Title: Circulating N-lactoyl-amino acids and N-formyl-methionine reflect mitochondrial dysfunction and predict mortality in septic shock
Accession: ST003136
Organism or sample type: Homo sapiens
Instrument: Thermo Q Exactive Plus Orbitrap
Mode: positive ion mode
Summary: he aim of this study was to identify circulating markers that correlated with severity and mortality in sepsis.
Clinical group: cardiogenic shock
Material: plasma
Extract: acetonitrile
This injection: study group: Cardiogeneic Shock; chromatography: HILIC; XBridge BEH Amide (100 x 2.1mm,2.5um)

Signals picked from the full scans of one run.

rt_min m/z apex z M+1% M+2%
3.68 141.999 9.3e4 - - -
3.68 536.132 8.7e4 - - -
3.68 873.074 8.6e4 - - -
3.68 872.075 8.6e4 - - -
3.68 609.055 8.4e4 - - -
3.68 344.243 8.4e4 - - -
3.68 723.051 8.3e4 - - -
3.68 158.081 8.2e4 - - -
3.68 88.063 8.2e4 - - -
3.68 445.053 8.0e4 - - -
3.68 205.064 7.9e4 - - -
3.68 119.086 7.9e4 - - -
3.68 404.101 7.6e4 - - -
3.68 83.049 7.2e4 - - -
3.68 198.043 6.7e4 - - -
3.68 168.032 6.1e4 - - -
3.68 454.206 6.1e4 - - -
3.68 119.126 5.5e4 - - -
3.68 449.048 5.4e4 - - -
3.68 664.056 5.2e4 - - -
3.68 271.226 5.0e4 - - -
3.68 71.037 4.2e4 - - -
3.68 140.071 3.7e4 - - -
3.70 302.123 7.5e5 1 15 -
3.70 266.116 5.4e5 - - -
3.70 182.081 3.7e5 - - -
3.70 301.118 3.4e5 - - -
3.70 127.050 3.0e5 - - -
3.70 137.071 2.5e5 - - -
3.70 593.333 2.4e5 1 37 -
3.70 456.331 1.9e5 1 27 -
3.70 160.097 1.8e5 - - -
3.70 651.338 1.7e5 1 45 -
3.70 239.091 1.6e5 - - -
3.70 183.065 1.4e5 - - -
3.70 157.061 1.4e5 - - -
3.70 126.022 1.3e5 - - -
3.70 224.091 1.2e5 - - -
3.70 190.107 9.0e4 - - -
3.70 217.107 8.9e4 - - -
3.70 98.060 8.7e4 - - -
3.70 155.070 8.2e4 - - -
3.70 190.097 8.2e4 - - -
3.70 271.075 8.1e4 - - -
3.70 145.032 7.7e4 - - -
3.70 155.056 7.6e4 - - -
3.70 146.081 7.5e4 - - -
3.70 167.107 6.9e4 - - -
3.70 120.081 6.8e4 - - -
3.70 235.108 6.8e4 - - -
3.70 132.065 6.4e4 - - -
3.70 142.061 6.4e4 - - -
3.70 174.076 6.2e4 - - -
3.70 159.076 6.1e4 - - -
3.70 113.107 6.0e4 - - -
3.70 139.087 5.6e4 - - -
3.70 137.060 5.6e4 - - -
3.70 81.070 5.5e4 - - -
3.70 596.249 5.1e4 - - -
3.70 196.097 4.6e4 - - -
3.70 123.989 4.6e4 - - -
3.70 107.049 4.5e4 - - -
3.70 115.095 4.3e4 - - -
3.70 109.065 4.1e4 - - -
3.70 154.061 4.0e4 - - -
3.72 170.117 7.6e5 - - -
3.72 204.087 3.4e5 - - -
3.72 151.039 3.2e5 - - -
3.72 500.285 3.0e5 1 30 -
3.72 125.071 3.0e5 - - -
3.72 123.055 2.8e5 - - -
3.72 188.128 2.4e5 - - -
3.72 170.970 2.2e5 - - -
3.72 153.041 2.1e5 - - -
3.72 186.076 2.0e5 - - -
3.72 226.071 1.8e5 - - -
3.72 142.123 1.8e5 - - -
3.72 141.066 1.2e5 - - -
3.72 138.055 1.2e5 - - -
3.72 97.076 1.1e5 - - -
3.72 181.072 1.0e5 - - -
3.72 222.097 9.3e4 - - -
3.72 188.074 9.2e4 - - -
3.72 168.065 9.0e4 - - -
3.72 153.091 8.0e4 - - -
3.72 88.087 8.0e4 - - -
3.72 236.095 6.2e4 - - -
3.72 126.055 6.0e4 - - -
3.72 185.117 5.7e4 - - -
3.72 81.033 5.3e4 - - -
3.72 173.081 5.2e4 - - -
3.72 135.080 5.1e4 - - -
3.72 109.101 4.5e4 - - -
3.72 154.050 4.3e4 - - -
3.72 139.075 4.2e4 - - -
3.72 101.060 3.7e4 - - -
3.74 182.048 3.8e5 - - -
3.74 113.060 3.4e5 - - -
3.74 337.175 2.1e5 - - -
3.74 255.097 1.9e5 - - -
3.74 198.087 1.9e5 - - -
3.74 246.124 1.8e5 - - -
3.74 206.085 1.7e5 - - -
3.74 303.134 1.4e5 - - -
3.74 467.202 1.1e5 - - -
3.74 187.071 1.1e5 - - -
3.74 190.144 6.8e4 - - -
3.74 95.060 5.2e4 - - -
3.74 156.102 4.3e4 - - -
3.74 206.102 4.0e4 - - -
3.74 108.081 4.0e4 - - -
3.76 74.096 5.8e5 - - -
3.76 466.316 2.0e5 1 31 -
3.76 230.102 1.4e5 - - -
3.76 448.305 9.8e4 - - -
3.76 361.165 8.8e4 - - -
3.76 229.155 8.1e4 - - -
3.76 430.295 8.1e4 - - -
3.76 238.107 7.8e4 - - -
3.76 357.075 5.7e4 - - -
3.76 131.058 5.0e4 - - -
3.76 71.060 4.3e4 - - -
3.76 210.076 4.3e4 - - -
3.76 483.342 4.1e4 - - -
3.76 224.049 4.1e4 - - -
3.78 271.092 9.4e5 1 12 -
3.78 175.071 6.7e5 1 6 -
3.78 268.075 6.1e5 1 12 -
3.78 153.127 4.5e5 1 9 -
3.78 107.086 2.7e5 - - -
3.78 393.223 1.6e5 - - -
3.78 329.159 1.3e5 - - -
3.78 102.066 1.3e5 - - -
3.78 93.070 8.7e4 - - -
3.78 141.018 6.1e4 - - -
3.78 150.112 5.6e4 - - -
3.78 105.070 4.3e4 - - -
3.78 239.106 3.8e4 - - -
3.80 135.117 4.2e5 - - -
3.80 347.170 3.9e5 - - -
3.80 311.149 3.3e5 1 19 -
3.80 254.220 2.9e5 - - -
3.80 85.028 2.4e5 - - -
3.80 369.152 2.2e5 - - -
3.80 633.255 2.2e5 1 39 -
3.80 244.065 2.0e5 - - -
3.80 269.059 1.6e5 - - -
3.80 286.140 1.5e5 - - -
3.80 120.044 1.3e5 - - -
3.80 256.224 1.2e5 - - -
3.80 262.960 1.2e5 - - -
3.80 285.123 9.2e4 - - -
3.80 95.085 8.9e4 - - -
3.80 502.228 8.5e4 - - -
3.80 187.096 7.8e4 - - -
3.80 137.132 6.7e4 - - -
3.80 184.060 6.2e4 - - -
3.80 454.316 5.3e4 - - -
3.80 139.025 3.6e4 - - -
3.80 202.050 3.5e4 - - -
3.82 128.071 5.8e5 - - -
3.82 146.117 5.7e5 1 8 -
3.82 258.170 5.6e5 1 14 -
3.82 299.139 5.2e5 1 19 -
3.82 100.112 4.7e5 - - -
3.82 180.102 3.3e5 1 13 -
3.82 538.149 2.0e5 1 21 -
3.82 305.149 1.9e5 - - -
3.82 231.134 1.6e5 - - -
3.82 70.198 1.5e5 - - -
3.82 221.092 9.7e4 - - -
3.82 251.075 9.4e4 - - -
3.82 189.069 8.2e4 - - -
3.82 212.113 7.9e4 - - -
3.82 229.118 7.6e4 - - -
3.82 408.179 7.5e4 - - -
3.82 277.208 7.4e4 - - -
3.82 423.219 7.0e4 - - -
3.82 264.054 6.2e4 - - -
3.82 673.307 5.8e4 - - -
3.82 180.087 5.5e4 - - -
3.82 183.113 4.8e4 - - -
3.82 138.066 4.4e4 - - -
3.82 123.079 4.0e4 - - -
3.82 97.028 3.9e4 - - -
3.82 314.779 3.9e4 - - -
3.84 122.081 9.1e5 1 5 5
3.84 80.948 6.4e5 - - -
3.84 269.175 4.5e5 1 20 -
3.84 274.118 3.8e5 - - -
3.84 100.022 2.5e5 - - -
3.84 462.233 1.9e5 - - -
3.84 316.086 1.5e5 - - -
3.84 251.164 1.1e5 - - -
3.84 217.068 8.8e4 - - -
3.84 445.206 8.6e4 - - -
3.84 246.043 8.2e4 - - -
3.84 467.188 8.0e4 - - -
3.84 89.035 8.0e4 - - -
3.84 249.021 7.2e4 - - -
